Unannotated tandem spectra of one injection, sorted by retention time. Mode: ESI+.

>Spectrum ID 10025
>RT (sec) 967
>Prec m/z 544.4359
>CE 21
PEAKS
131.9106/46
206.0099/41
227.0835/100
357.0288/42
506.1595/49

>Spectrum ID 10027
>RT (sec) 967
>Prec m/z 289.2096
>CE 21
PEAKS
52.7444/9
56.1522/10
58.8254/12
59.4843/9
88.1121/100
110.1726/11
110.3113/9
139.8568/10
144.5642/9
169.3264/9
179.2739/9
182.6571/10

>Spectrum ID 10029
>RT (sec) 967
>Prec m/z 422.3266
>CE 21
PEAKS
81.0482/55
101.8930/49
149.0235/100
150.0246/67
391.2831/59

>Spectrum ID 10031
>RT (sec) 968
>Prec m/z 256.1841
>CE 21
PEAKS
125.1073/1
194.0093/5
256.1841/100

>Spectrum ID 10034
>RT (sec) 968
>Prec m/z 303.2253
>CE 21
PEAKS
65.9338/6
85.0088/7
88.1122/13
102.1277/100

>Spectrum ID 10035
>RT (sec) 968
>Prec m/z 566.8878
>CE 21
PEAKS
67.0901/29
158.9641/100
184.8903/26
238.0087/29
281.2958/52
282.2793/60
282.2979/34
283.2817/69
299.3063/56
300.3098/55
309.3270/41
310.3096/52
310.3302/50
311.3138/48
327.3372/53
328.3412/84
430.9132/65
432.2415/27

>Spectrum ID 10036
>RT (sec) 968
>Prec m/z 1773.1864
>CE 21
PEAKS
182.8796/54
188.5203/59
202.5280/62
242.3362/56
273.9967/60
279.7998/56
382.3505/55
393.5187/66
787.1057/61
1261.6431/68
1689.4460/100

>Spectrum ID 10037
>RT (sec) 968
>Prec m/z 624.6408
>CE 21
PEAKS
88.1119/100
104.8603/15
393.0443/15
513.2549/25
569.3210/20

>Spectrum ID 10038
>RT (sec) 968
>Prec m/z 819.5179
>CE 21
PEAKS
156.1752/100
263.7707/75
292.0949/78
379.9158/76
526.3145/91

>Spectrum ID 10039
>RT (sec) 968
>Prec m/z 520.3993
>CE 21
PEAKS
66.9003/91
67.0607/75
68.0411/73
102.1278/100
133.0853/85
194.0987/76
268.1552/76
306.9557/90
312.9750/74
318.1098/78
393.0355/82

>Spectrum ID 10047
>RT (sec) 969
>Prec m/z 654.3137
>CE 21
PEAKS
88.1120/100
90.0255/18
105.0234/17
145.9514/17
268.0755/18
318.2893/18
386.3833/16
407.2755/18
453.7429/20
551.2059/19
594.5946/26

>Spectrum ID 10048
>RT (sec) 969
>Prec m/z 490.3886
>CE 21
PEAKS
82.9450/40
100.1122/100
146.9795/35
187.1811/34
262.8723/41
434.2494/38

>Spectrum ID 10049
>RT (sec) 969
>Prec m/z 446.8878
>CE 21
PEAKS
75.0341/28
115.9931/33
149.0236/47
174.9382/100
208.7915/30
259.0029/30
313.1945/29
428.3093/31
431.4669/33

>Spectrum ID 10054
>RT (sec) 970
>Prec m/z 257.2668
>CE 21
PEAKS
97.0454/1
125.1074/1
158.8593/1
195.0127/3
196.0053/1
238.1779/1
243.1310/1
257.2668/100

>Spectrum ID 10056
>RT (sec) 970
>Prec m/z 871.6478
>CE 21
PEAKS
105.8647/11
119.9932/12
209.2011/100
811.4190/10

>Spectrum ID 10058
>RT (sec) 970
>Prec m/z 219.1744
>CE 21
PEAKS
73.9617/2
120.0356/2
146.8755/2
151.8312/2
175.9321/2
177.0909/2
203.1434/2
219.1743/100

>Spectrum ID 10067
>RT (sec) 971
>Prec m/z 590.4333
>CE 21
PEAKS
76.9574/13
79.9901/14
96.0992/17
102.1276/100
329.4023/14
367.8807/15
382.7039/14
590.4306/17

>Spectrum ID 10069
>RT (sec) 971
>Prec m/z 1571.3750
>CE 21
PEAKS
158.7377/75
179.6900/83
248.5149/71
393.9784/76
746.8818/100
991.4297/86
1235.6898/88

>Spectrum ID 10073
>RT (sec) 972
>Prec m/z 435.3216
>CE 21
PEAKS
161.1714/19
163.1236/21
203.0851/100
324.2631/20
435.3250/65

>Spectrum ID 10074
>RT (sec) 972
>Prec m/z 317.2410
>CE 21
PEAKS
53.9435/8
60.9389/8
102.1277/100
144.0041/9
299.1622/8

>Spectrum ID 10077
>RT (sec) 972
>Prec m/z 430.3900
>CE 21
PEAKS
60.0808/9
63.9140/4
64.9775/16
98.9841/6
113.8695/4
119.0898/4
158.9640/100
360.0296/5
430.3900/11

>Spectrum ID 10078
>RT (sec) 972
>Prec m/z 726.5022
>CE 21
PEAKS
102.1276/100
120.8642/16
152.9721/16
178.1481/16
358.9398/16
726.5034/27

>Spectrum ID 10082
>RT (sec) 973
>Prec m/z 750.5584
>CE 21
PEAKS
88.1121/100
750.5586/56

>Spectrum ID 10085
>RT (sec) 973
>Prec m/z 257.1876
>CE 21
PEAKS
50.0399/1
88.1251/1
168.8557/1
195.0128/3
205.1502/1
257.1875/100

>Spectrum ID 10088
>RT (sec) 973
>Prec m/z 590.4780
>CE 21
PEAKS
62.9038/13
102.1277/100
512.6793/12

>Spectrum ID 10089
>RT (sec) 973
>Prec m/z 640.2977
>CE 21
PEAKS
94.8731/17
95.8810/21
102.0729/16
102.1277/100
114.9058/16
123.8317/19
205.9015/16
219.0812/20
613.0676/20
630.7634/17

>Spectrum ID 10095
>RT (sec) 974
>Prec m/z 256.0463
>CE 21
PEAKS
88.0758/9
125.1073/9
194.0092/67
256.0459/100

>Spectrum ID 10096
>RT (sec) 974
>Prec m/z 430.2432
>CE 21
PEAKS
60.0808/12
64.9776/14
98.9840/6
143.0740/7
154.9251/5
158.9641/100
185.9141/5
201.0667/6
311.2961/5
320.9870/5
360.0280/6
395.6735/6
410.3278/5
430.2436/70

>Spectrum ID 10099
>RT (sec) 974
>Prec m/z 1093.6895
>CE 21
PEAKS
149.0211/32
203.0850/100
211.8140/32
402.9190/33
448.4677/33
507.2497/41

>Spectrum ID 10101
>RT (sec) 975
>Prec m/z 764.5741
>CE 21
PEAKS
102.1276/100
764.5735/39

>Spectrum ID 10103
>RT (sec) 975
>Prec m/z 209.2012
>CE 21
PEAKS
149.0232/5
167.0335/1
209.2010/100

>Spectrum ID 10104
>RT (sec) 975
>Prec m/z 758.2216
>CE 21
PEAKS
149.0452/7
167.0560/3
221.0843/4
225.0428/3
239.0949/7
241.3066/3
281.0502/13
299.0620/24
324.1830/2
341.0190/9
355.0704/11
359.0278/19
391.8916/3
415.0360/10
429.0886/13
478.5170/3
503.1068/10
597.6920/3
758.2209/100

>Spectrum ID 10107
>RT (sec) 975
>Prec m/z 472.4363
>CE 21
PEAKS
64.8826/30
102.1278/100
157.1978/33
159.8702/29

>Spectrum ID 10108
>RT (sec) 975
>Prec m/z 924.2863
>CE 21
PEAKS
172.9307/100
274.8583/78
314.1075/87
565.7029/84
696.4367/90
720.4102/85
852.3640/81

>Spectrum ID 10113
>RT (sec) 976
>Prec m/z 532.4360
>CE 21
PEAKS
60.0686/19
64.9775/19
142.1225/100
255.0458/20
309.3347/23
417.2908/21
489.6563/20

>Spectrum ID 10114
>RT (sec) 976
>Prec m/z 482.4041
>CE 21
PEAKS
56.9171/21
102.9570/22
111.9901/22
133.0861/46
158.9635/31
176.1563/22
200.1283/26
283.1754/89
301.9971/30
482.4048/100

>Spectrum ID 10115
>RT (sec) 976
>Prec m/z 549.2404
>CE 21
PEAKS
97.0965/55
413.2655/100
436.2898/62

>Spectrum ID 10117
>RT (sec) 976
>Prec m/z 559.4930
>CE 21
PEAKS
69.0398/51
204.2585/49
311.8520/51
353.2082/52
370.3033/52
517.4459/100

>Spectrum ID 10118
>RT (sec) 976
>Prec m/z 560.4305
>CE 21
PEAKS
67.8947/46
74.0844/49
111.1014/47
116.1524/43
156.9225/51
158.9638/84
170.1543/100
289.0031/47

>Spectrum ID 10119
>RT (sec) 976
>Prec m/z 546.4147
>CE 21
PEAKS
78.9146/31
156.1381/100
185.7991/37
284.1913/45
372.0967/45
490.8105/38

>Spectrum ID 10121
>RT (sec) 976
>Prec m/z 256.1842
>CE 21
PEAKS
125.1073/1
194.0092/4
256.1840/100

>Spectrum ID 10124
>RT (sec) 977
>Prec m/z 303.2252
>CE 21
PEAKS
88.1121/12
102.1276/100
118.0141/7
282.7299/8

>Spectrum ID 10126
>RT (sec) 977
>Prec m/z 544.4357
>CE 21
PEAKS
99.9266/62
158.9635/65
167.9935/91
218.8077/74
227.0835/100

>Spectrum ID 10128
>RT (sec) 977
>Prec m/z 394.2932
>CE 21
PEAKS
71.0854/39
147.1799/43
149.0227/61
150.0264/82
152.0300/49
187.2415/35
195.1224/60
209.1170/100
285.1839/40
394.2959/54

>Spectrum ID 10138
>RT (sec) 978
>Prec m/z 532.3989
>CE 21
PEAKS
59.0584/28
82.9053/30
87.9283/28
93.9992/31
139.0334/28
142.1226/100

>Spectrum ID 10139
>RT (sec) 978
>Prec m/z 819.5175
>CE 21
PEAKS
94.9241/62
156.1747/100
315.2973/67
779.9229/82
797.2358/66

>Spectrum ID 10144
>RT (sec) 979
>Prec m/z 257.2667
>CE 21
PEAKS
195.0125/2
196.0050/1
257.2669/100

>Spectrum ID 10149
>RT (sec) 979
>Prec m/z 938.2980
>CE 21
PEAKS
110.9105/83
472.4692/88
553.5687/93
874.5971/100

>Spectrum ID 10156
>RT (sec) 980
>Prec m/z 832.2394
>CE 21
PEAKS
149.0450/7
165.0676/6
221.0839/10
239.0948/9
281.0507/11
299.0616/13
355.0699/61
359.0281/13
429.0914/7
545.9662/6
832.2402/100

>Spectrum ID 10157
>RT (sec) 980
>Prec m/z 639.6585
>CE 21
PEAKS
68.9919/9
102.1276/100
103.1308/13
181.9684/10
212.2466/12
226.9712/11
244.2627/13
350.3432/10
405.7635/12
537.5352/14
639.6647/18

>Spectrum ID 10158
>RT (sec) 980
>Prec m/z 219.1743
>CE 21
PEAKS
88.0753/2
90.9160/2
177.0911/3
205.2080/3
219.1742/100

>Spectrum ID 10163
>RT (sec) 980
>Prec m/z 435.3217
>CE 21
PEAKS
90.0500/35
137.8901/31
243.2252/37
288.0174/32
435.3249/100

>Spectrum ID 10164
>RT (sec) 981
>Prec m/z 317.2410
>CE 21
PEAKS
94.1142/7
95.0069/8
102.1277/100
114.9569/7
117.9817/8

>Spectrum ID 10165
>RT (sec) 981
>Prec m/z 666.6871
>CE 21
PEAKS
102.1277/100
106.8856/5
108.9453/5
224.9790/5
249.7595/5
253.2476/6
345.1579/5
593.5931/7
624.0284/6
642.1840/5
666.6870/19

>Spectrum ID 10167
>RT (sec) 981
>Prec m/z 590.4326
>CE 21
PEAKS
62.9760/13
102.1277/100
136.8971/13
136.9294/15
202.0898/23
210.9141/15
590.4306/39

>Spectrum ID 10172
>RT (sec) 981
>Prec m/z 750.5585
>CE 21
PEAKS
88.1120/100
750.5582/64

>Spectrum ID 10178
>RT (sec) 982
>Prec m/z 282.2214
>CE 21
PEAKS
55.2456/3
57.6603/4
60.4441/3
101.3318/4
119.5093/4
136.7975/3
242.6955/4
251.1105/3
282.2216/100

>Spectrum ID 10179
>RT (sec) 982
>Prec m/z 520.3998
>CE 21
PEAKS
76.9772/61
102.1276/100
168.0469/63
196.1235/76
378.0985/66
425.8831/76

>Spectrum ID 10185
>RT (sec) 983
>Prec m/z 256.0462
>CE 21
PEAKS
125.1074/8
157.0797/7
194.0092/60
256.0459/100

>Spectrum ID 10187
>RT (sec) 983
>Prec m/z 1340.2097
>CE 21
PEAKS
192.0796/95
338.9943/85
486.0643/100
701.5375/96

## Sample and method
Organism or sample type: Homo sapiens; human cytomegalovirus
Instrument: Thermo Orbitrap Exploris 240
Strain: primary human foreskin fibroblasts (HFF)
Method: positive mode, reversed phase C18
Treatment: HCMV infection with vehicle (water)
Time: 72 hours post infection
Material: cultured primary fibroblast cells
Sample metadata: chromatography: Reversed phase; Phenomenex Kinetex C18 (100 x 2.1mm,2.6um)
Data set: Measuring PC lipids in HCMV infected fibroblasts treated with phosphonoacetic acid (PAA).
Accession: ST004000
